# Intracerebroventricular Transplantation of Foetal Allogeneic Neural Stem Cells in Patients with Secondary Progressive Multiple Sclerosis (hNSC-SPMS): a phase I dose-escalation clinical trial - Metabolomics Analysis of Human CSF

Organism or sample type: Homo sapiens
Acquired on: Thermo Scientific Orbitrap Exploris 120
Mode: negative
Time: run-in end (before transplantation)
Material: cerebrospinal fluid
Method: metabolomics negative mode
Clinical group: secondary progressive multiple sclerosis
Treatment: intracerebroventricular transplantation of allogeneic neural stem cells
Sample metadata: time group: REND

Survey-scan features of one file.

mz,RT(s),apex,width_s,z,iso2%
797.126,212,3.2e6,2,1,81
941.205,215,2.4e6,6,1,98
721.128,217,8.4e6,2,1,71
595.102,217,7.7e6,2,1,34
779.116,218,5.4e6,3,1,75
743.139,218,1.2e7,4,1,45
669.120,219,5.9e6,2,1,-
705.097,219,1.8e6,2,1,78
671.100,219,3.6e7,2,1,41
797.126,219,1.6e7,2,1,71
91.022,220,9.4e6,4,-,-
297.047,220,6.0e6,4,-,-
463.112,220,2.2e6,4,1,-
239.060,220,2.5e8,4,1,10
165.041,220,1.4e8,4,1,7
223.028,220,9.0e7,4,-,-
313.078,220,5.0e7,4,1,14
793.168,220,4.9e7,3,-,-
795.165,220,4.0e7,3,-,-
240.059,220,3.5e7,4,1,6
166.040,220,1.4e7,4,1,4
797.164,220,1.3e7,3,-,-
461.116,220,1.2e7,4,-,-
314.077,220,8.6e6,4,-,-
533.156,220,7.2e6,3,1,24
593.177,220,5.2e6,4,1,25
225.062,220,4.7e6,4,1,8
805.195,220,4.5e6,4,-,-
118.927,220,3.7e6,7,-,-
569.132,220,2.9e6,4,1,68
579.161,220,2.6e6,3,1,23
822.185,220,2.0e6,3,-,-
817.212,220,1.9e6,3,-,-
134.895,221,3.8e6,10,-,-
794.168,221,3.3e7,3,-,-
796.166,221,2.1e7,3,-,-
224.028,221,1.3e7,4,1,8
149.010,221,1.2e7,4,-,-
158.939,221,1.1e7,12,-,-
803.197,221,9.5e6,4,1,-
225.025,221,8.2e6,4,-,-
798.164,221,5.3e6,3,1,-
224.032,221,4.4e6,4,1,-
462.116,221,3.4e6,4,-,-
820.187,221,3.2e6,3,1,-
387.097,221,2.5e6,4,-,-
806.195,221,2.1e6,4,-,-
116.929,222,1.2e8,10,-,-
114.934,222,6.3e6,10,-,-
117.929,222,1.5e7,10,-,-
118.927,222,3.6e6,4,-,-
685.152,222,3.2e6,2,1,36
595.102,222,5.9e7,2,1,32
721.129,222,1.8e7,2,1,75
803.087,222,2.1e6,2,1,50
505.051,223,1.7e6,2,1,22
671.100,223,2.2e7,2,1,39
797.127,223,7.1e6,2,1,83
743.139,223,4.8e6,2,1,45
389.309,225,4.0e7,4,1,3
375.294,225,8.4e6,3,1,3
533.406,225,4.6e6,3,1,6
365.265,225,2.4e6,4,-,-
365.218,225,2.4e6,4,1,7
305.197,225,1.7e6,4,1,-
88.004,225,1.6e6,2,-,-
221.121,225,1.6e6,5,1,-
239.077,225,2.0e6,8,-,-
844.607,226,1.9e6,2,1,24
818.592,226,2.4e6,3,1,18
417.322,226,1.8e6,8,1,4
792.576,226,1.7e6,3,1,14
141.017,227,8.6e6,2,1,1
127.001,227,2.4e6,2,1,-
89.024,227,2.1e6,4,-,-
255.233,228,2.1e6,15,-,-
200.893,228,1.9e6,1,-,-
276.875,228,2.4e6,2,-,-
134.895,229,5.1e6,6,-,-
136.892,229,1.6e6,6,-,-
283.264,232,4.3e7,3,1,2
194.906,233,5.2e6,11,-,-
